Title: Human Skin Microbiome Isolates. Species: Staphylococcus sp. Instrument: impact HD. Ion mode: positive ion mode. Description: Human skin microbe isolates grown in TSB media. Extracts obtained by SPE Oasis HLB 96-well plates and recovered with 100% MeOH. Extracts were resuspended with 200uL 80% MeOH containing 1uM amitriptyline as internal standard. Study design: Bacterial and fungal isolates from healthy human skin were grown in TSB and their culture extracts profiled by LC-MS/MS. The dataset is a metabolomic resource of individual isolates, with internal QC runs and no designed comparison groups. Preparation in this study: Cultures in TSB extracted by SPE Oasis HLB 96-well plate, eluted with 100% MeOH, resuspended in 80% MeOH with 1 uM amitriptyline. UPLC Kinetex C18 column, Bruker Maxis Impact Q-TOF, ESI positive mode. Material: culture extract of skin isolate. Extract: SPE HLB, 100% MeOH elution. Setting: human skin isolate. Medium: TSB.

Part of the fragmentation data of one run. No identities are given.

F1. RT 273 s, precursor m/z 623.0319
289.9306,7.7;290.9149,4.6;331.9443,10.5;351.9514,9.0;353.9462,5.2;373.9563,4.3;
393.9632,21.6;395.9585,4.6;413.9707,13.3;415.9664,12.4;455.9822,19.2;457.9778,5.5;
475.9892,21.0;477.9857,35.8;540.0040,95.5;541.0056,10.9;558.0142,29.9;559.0167,4.0;
623.0309,100.0

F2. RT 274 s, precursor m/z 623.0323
269.9229,4.3;287.9348,4.3;289.9296,6.1;290.9148,4.3;331.9426,11.9;351.9513,9.2;
373.9576,4.4;393.9637,21.7;395.9579,4.3;413.9705,14.3;415.9653,12.9;455.9809,18.8;
457.9777,5.5;475.9898,21.7;477.9854,36.1;540.0037,100.0;541.0053,9.3;558.0148,34.2;
623.0313,97.2

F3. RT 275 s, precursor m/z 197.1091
70.0295,60.8;72.0460,16.5;80.0141,4.1;95.0169,21.3;98.0292,69.9;98.9446,8.4;
100.0441,8.7;111.9976,6.4;121.0007,13.8;124.0847,53.3;125.0874,4.7;130.9752,8.5;
135.0665,5.0;137.0453,4.4;141.1124,18.0;150.9461,7.5;153.0399,10.1;154.0494,100.0;
155.0558,8.9;169.1124,16.7;180.0789,6.5;197.1095,42.3

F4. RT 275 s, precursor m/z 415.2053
91.0218,4.4;107.0556,11.4;119.0573,100.0;120.0610,11.4;135.0542,11.2

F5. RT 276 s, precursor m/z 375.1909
154.9923,4.7;179.0315,9.4;195.0638,4.2;211.0607,17.7;302.1215,6.2;319.1251,11.0;
343.1631,65.2;344.1662,17.6;345.1636,3.8;358.1873,94.9;359.1906,28.2;360.1875,6.5;
375.1907,100.0

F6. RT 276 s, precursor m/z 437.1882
303.1090,3.5;375.1877,3.0;397.1735,71.7;398.1774,14.8;415.1843,15.1;437.1880,100.0

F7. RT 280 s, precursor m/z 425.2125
130.9744,24.9;148.9880,13.2;167.0014,7.4;167.0378,7.1;185.0510,20.3;186.0541,4.2;
195.0361,6.0;213.0478,15.8;248.1035,9.1;266.1141,100.0;267.1174,21.7;280.1319,12.0;
294.1117,5.9

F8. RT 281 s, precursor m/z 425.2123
130.9748,25.2;148.9879,18.0;167.0009,9.0;167.0384,7.5;185.0504,32.7;186.0537,4.8;
195.0350,8.4;213.0473,21.1;214.0510,5.5;248.1031,14.0;249.1083,5.2;266.1142,100.0;
267.1192,25.3;280.1324,14.6;294.1116,5.6

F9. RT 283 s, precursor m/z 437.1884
84.0126,3.8;110.0416,10.6;116.0420,6.9;119.0576,5.2;120.0547,5.9;129.0744,9.5;
130.9744,3.8;133.0716,4.4;173.1096,5.1;181.0807,4.1;189.1436,6.8;205.0174,4.5;
211.1261,6.5;229.1415,3.9;245.1081,4.4;303.1119,9.1;326.1993,4.5;361.2196,4.7;
390.0851,3.8;408.0969,5.5;435.2607,4.7;437.1868,100.0

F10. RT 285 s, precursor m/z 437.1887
70.0300,8.9;84.0113,4.7;110.0415,6.8;120.0603,4.4;123.0164,5.1;129.0745,9.0;
130.9749,7.9;136.0502,7.9;149.1096,5.7;183.1269,7.4;187.0115,4.3;189.0700,5.0;
197.1111,4.7;211.1264,7.4;229.1391,9.2;231.1075,4.3;303.1093,18.7;326.1951,8.5;
390.0843,10.9;408.0864,11.0;435.2630,9.8;437.1873,100.0

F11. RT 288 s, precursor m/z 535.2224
70.0322,5.0;129.0757,9.6;130.9748,5.6;155.0590,4.2;169.1119,8.0;217.1112,4.4;
226.1380,8.2;263.1234,12.1;387.1412,5.2;389.1762,5.7;405.1535,16.1;406.1562,7.5;
423.1678,17.8;424.1730,4.4;443.1726,21.2;444.1790,4.9;461.1851,100.0;462.1891,22.7;
463.1824,9.3;479.1945,25.4;480.1966,6.9;532.3711,8.1;533.3724,11.9

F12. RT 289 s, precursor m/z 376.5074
255.2175,100.0;256.2206,15.5;374.3190,12.4

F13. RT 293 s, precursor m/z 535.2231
70.0296,13.6;84.0475,8.4;115.0603,9.1;120.0538,11.1;129.0768,16.1;130.9731,7.4;
167.0020,7.6;169.1085,7.5;197.1075,6.8;226.1346,10.9;240.1173,6.4;263.1255,7.5;
266.1161,7.5;280.1317,16.5;281.1332,7.8;308.1280,8.3;405.1593,14.2;406.1564,6.8;
423.1654,17.0;443.1723,22.9;444.1738,6.8;461.1858,100.0;462.1871,31.5;463.1826,7.4;
479.1944,24.6;480.1962,8.5;532.3657,6.6;533.3690,40.5

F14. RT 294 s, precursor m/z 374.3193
130.9748,11.0;148.9880,7.1;255.2167,100.0;256.2200,18.4

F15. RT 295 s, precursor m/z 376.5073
112.9627,9.3;129.0761,14.1;130.9760,26.2;148.9881,33.1;154.9825,6.8;166.9998,10.3;
211.1265,7.8;223.0303,15.8;255.2169,100.0;256.2205,18.7;257.2224,6.3;318.2341,5.6;
319.2137,6.0;320.2543,4.4;374.3172,10.7

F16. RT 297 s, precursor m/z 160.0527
83.9816,12.2;89.0098,5.4;92.9890,18.3;111.9988,6.1;115.0276,14.5;117.0267,12.2;
118.0359,10.9;130.0386,100.0;131.0445,16.4;132.0543,18.7;143.0475,20.6;148.9882,5.7;
158.0354,7.4;160.0522,24.0

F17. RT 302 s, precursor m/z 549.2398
70.0296,8.4;86.0677,4.2;150.9831,4.9;183.1271,7.2;226.1388,5.5;229.1403,8.5;
280.1334,5.8;365.1350,4.3;383.1442,5.6;401.1649,8.3;419.1693,17.8;420.1761,7.1;
421.1722,6.1;437.1849,7.8;457.1870,34.2;458.1952,5.2;475.1997,100.0;476.2027,21.4;
477.2012,11.4;493.2100,14.0;494.2130,7.7;546.3571,6.0;547.2148,19.4;547.3597,30.4

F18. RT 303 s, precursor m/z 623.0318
269.9225,4.0;289.9307,6.5;290.9151,5.2;291.9270,4.1;331.9443,10.3;333.9413,4.6;
351.9512,8.9;353.9467,5.3;373.9561,4.2;393.9632,20.9;395.9592,4.1;413.9710,13.8;
415.9660,13.2;455.9833,20.5;457.9783,6.3;475.9892,23.8;477.9853,39.1;540.0042,100.0;
541.0076,9.0;558.0146,31.9;623.0319,92.0

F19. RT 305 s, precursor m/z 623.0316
125.9635,4.3;269.9227,4.9;287.9350,4.6;289.9308,7.3;290.9145,4.7;291.9276,4.6;
331.9441,11.9;333.9395,4.2;351.9509,8.4;353.9478,4.2;373.9570,4.5;393.9635,25.2;
395.9594,4.0;413.9699,14.7;415.9657,14.8;455.9829,20.3;457.9798,6.7;475.9903,24.6;
477.9856,40.7;478.9858,4.7;540.0042,100.0;541.0051,9.6;558.0161,31.0;623.0316,91.5

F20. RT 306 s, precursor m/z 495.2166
95.0161,3.4;105.0032,75.7;106.0084,3.9;130.9735,4.5;133.0716,3.7;154.9950,3.9;
211.0624,13.8;373.1794,4.6;419.1655,4.6;422.1524,3.6;437.1821,3.9;439.1521,17.8;
440.1569,6.3;457.1844,4.7;475.1979,7.3;478.2182,5.6;493.2849,3.8;495.2154,100.0

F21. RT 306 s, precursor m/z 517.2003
70.0292,5.1;120.0528,7.8;129.0793,3.0;130.9757,6.7;140.0442,3.0;148.9877,8.4;
184.0510,7.1;256.1149,3.0;283.2507,3.6;371.1544,3.4;457.1877,3.0;515.3701,12.0;
517.2012,100.0

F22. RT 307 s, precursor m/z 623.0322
287.9351,4.1;289.9297,6.6;290.9146,4.9;329.9501,4.3;331.9437,11.9;351.9512,8.2;
353.9472,4.8;391.9669,4.0;393.9638,21.3;395.9619,4.6;413.9710,13.9;415.9675,13.0;
455.9827,17.8;457.9799,5.8;475.9886,22.3;477.9856,39.1;540.0037,100.0;541.0073,9.2;
558.0146,29.1;623.0316,91.5

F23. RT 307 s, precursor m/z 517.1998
70.0304,9.2;84.0472,8.4;127.0590,6.1;130.9770,6.0;136.0494,7.7;167.0001,5.5;
235.1310,5.5;246.9625,9.6;514.3392,5.2;515.3314,5.0;515.3646,12.4;517.1976,100.0

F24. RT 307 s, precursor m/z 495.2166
70.0298,4.3;105.0036,57.8;106.0070,6.4;120.0522,5.0;130.9750,6.4;154.9905,5.8;
195.0627,4.5;196.0705,4.3;211.0608,7.9;345.1853,4.5;373.1750,7.6;419.1666,4.3;
439.1501,17.4;440.1577,6.3;475.2017,5.0;493.2041,5.5;493.2823,5.5;495.2175,100.0

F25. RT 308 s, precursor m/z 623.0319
269.9234,5.6;287.9345,4.1;289.9300,6.5;311.9373,4.2;331.9441,12.0;351.9504,8.5;
353.9462,4.7;373.9569,5.4;393.9640,24.1;395.9588,4.8;413.9707,15.1;415.9662,15.5;
455.9837,21.1;457.9782,7.2;475.9900,21.4;477.9850,41.4;478.9830,4.3;540.0037,100.0;
541.0065,10.7;558.0153,33.9;623.0325,91.1

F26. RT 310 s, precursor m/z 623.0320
269.9229,5.6;287.9340,4.2;289.9300,8.2;290.9144,5.3;291.9269,4.7;331.9445,13.6;
351.9515,9.5;353.9457,4.9;373.9561,4.2;393.9644,25.9;395.9604,5.3;413.9709,15.9;
415.9669,13.0;455.9836,19.6;457.9805,6.6;475.9905,23.9;477.9856,37.5;478.9836,4.1;
540.0045,100.0;541.0063,9.2;558.0147,31.3;623.0323,86.1

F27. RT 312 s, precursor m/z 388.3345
70.0294,4.5;88.0426,4.8;114.0627,9.3;132.0758,66.2;133.0787,4.4;150.0878,7.7;
283.2508,100.0;284.2535,23.9;388.3347,12.0

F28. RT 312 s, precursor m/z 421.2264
98.9441,15.5;112.9619,11.4;130.9747,91.0;146.9570,50.4;148.9874,59.8;149.9938,7.1;
167.0013,14.4;187.0033,6.9;197.1126,7.0;203.0244,17.9;211.1261,21.1;221.0378,49.0;
223.0363,10.3;285.1012,6.6;290.9135,6.4;292.9181,8.2;298.9747,6.1;321.1345,79.0;
322.1322,14.5;393.9679,6.1;413.9759,6.0;419.1778,51.0;421.2259,100.0

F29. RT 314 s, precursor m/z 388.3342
88.0418,4.4;114.0622,10.7;130.9750,8.1;132.0755,67.3;150.0892,6.6;283.2506,100.0;
284.2524,24.6;388.3346,19.8

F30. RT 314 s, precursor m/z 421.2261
86.0632,7.7;98.9445,15.8;112.9628,11.6;130.9750,82.4;146.9574,55.4;148.9870,42.0;
167.0018,12.4;203.0231,12.4;204.9551,8.1;211.1236,8.0;221.0370,28.1;290.9133,8.4;
321.1340,75.0;322.1293,11.2;351.9535,8.6;373.9566,8.0;393.9658,8.7;413.9709,12.3;
419.1756,68.8;421.2257,100.0

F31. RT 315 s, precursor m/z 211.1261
70.0296,58.9;72.0103,9.3;86.0640,23.2;94.0346,7.5;98.0288,63.1;99.0321,5.5;
110.0334,5.7;114.0629,43.1;122.0556,4.8;126.0612,4.8;137.0486,5.8;138.1019,73.2;
139.1070,4.8;153.0420,14.3;154.0503,100.0;155.1316,12.4;166.1030,5.0;169.0528,5.1;
183.1281,37.6;185.0538,8.0;194.0986,9.6;211.1256,65.6

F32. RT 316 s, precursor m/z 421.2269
86.0641,11.0;98.9438,17.7;100.9602,12.8;130.9744,100.0;145.9717,10.2;146.9590,12.7;
148.9877,53.0;155.0581,14.7;164.9792,9.4;167.0000,36.4;206.9548,13.1;211.1263,27.4;
221.0363,10.8;291.9247,10.8;321.1335,29.2;362.2613,11.9;373.9625,11.4;413.9731,10.4;
421.2237,50.1

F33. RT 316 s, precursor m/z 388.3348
114.0636,11.0;130.9754,6.1;132.0759,71.0;150.0866,5.9;225.0280,4.8;283.2501,100.0;
284.2542,17.1;285.2565,5.1;388.3373,10.8

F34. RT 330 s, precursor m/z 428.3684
309.2673,100.0;310.2726,23.6;428.3640,10.6

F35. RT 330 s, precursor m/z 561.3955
72.0453,3.9;171.1290,3.5;263.1228,14.6;360.1863,3.8;559.1426,7.9;561.3947,100.0

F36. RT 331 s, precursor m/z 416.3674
283.2496,42.6;284.2535,14.3;297.2664,100.0;298.2706,26.9;416.3678,7.9

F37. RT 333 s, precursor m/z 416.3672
283.2498,89.2;284.2544,18.3;297.2661,100.0;298.2703,23.8;416.3635,15.5

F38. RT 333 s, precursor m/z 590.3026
244.0676,5.6;311.2834,100.0;312.2855,21.8;510.3384,4.2

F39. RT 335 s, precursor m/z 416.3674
119.0577,4.1;283.2501,100.0;284.2553,27.6;297.2666,36.3;298.2718,8.7;416.3730,6.2

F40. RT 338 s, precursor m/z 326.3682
184.1855,3.3;186.2016,21.9;187.2047,4.3;326.3683,100.0

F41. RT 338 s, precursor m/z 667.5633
115.0578,100.0;116.0433,13.7;123.0891,5.5;159.0574,5.9;229.1476,5.3;237.2068,5.9;
333.2787,12.8;351.2898,37.8;352.2836,27.5;353.2871,7.0;369.3007,59.0;370.2995,13.0;
387.3115,10.7;667.5638,36.6

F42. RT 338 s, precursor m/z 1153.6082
120.0521,8.5;274.0742,7.3;359.1650,9.1;387.1625,16.9;500.2511,13.0;614.2944,8.7;
635.2843,100.0;636.2878,36.7;637.2904,14.6;727.3855,7.4;749.3343,25.3;750.3317,8.1;
840.4675,10.4;845.4708,22.0;845.9721,14.0;846.4812,13.4;911.4918,6.8;912.4122,8.5;
913.3986,11.6;946.5104,8.2;947.0158,10.0;947.5025,6.3;996.5681,7.1;1040.5107,6.4;
1041.4882,8.6;1053.1036,6.7;1111.5306,10.6;1112.5209,7.4

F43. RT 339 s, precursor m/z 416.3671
88.0438,5.2;114.0626,12.4;132.0756,84.2;133.0781,6.8;150.0891,7.1;311.2834,100.0;
312.2867,29.1;416.3669,25.7

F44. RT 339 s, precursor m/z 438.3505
114.0643,3.0;132.0759,59.9;133.0783,4.5;135.0873,2.8;183.1286,4.7;229.1374,7.0;
326.1912,2.6;395.1582,6.7;438.3492,100.0

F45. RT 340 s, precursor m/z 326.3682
186.2013,20.9;187.2037,3.9;326.3680,100.0

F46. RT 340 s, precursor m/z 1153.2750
120.0519,6.8;136.0516,10.3;272.0924,7.9;274.0725,9.2;387.1635,15.5;500.2566,10.9;
635.2851,100.0;636.2853,32.6;637.2895,13.5;727.3860,7.5;749.3348,16.5;750.3308,9.2;
840.4625,6.3;845.4660,11.4;845.9821,14.6;846.4804,8.9;846.9789,6.8;910.9960,10.3;
911.4987,8.2;912.3993,7.1;946.5142,11.1;947.0189,9.4;947.5115,9.8;996.5595,8.9;
1040.4899,9.1;1041.4950,7.8;1111.5442,12.0;1112.5327,10.3

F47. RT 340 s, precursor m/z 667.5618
115.0581,100.0;116.0418,19.9;133.0698,13.7;159.0536,12.4;197.1069,8.2;237.2051,11.9;
307.0988,7.1;333.2813,11.2;334.2798,6.3;351.2910,42.1;352.2850,16.9;363.1616,4.8;
369.3046,32.4;370.3053,10.1;387.3090,5.2;495.4386,4.8;663.4694,11.1;664.4711,63.3;
665.4760,15.0;667.5602,41.3

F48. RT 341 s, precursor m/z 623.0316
269.9236,4.5;289.9320,7.3;290.9143,4.3;291.9266,4.3;331.9440,12.9;351.9508,9.6;
353.9459,5.1;373.9576,4.2;393.9641,21.8;395.9603,4.8;413.9703,17.0;415.9672,13.5;
455.9830,21.8;457.9776,6.8;475.9907,22.7;477.9847,44.0;478.9844,4.7;540.0043,100.0;
541.0071,9.1;558.0148,34.5;623.0317,88.9

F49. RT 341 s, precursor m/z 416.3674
70.0293,4.4;88.0432,7.8;114.0627,8.8;119.0574,4.0;132.0756,79.5;133.0788,6.5;
251.0336,4.5;283.2498,5.2;311.2834,100.0;312.2867,19.8;416.3690,16.2

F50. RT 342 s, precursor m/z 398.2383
283.2512,8.1;297.2629,3.9;398.2377,100.0

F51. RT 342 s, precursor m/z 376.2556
86.0274,18.7;117.0427,7.1;119.0570,48.6;120.0613,5.9;131.0580,4.7;145.0762,100.0;
146.0804,13.0;159.0939,53.5;160.0975,10.1;185.1115,10.5;186.1170,5.3;223.0320,4.2;
230.1384,6.8;249.1499,5.8;376.2571,26.8
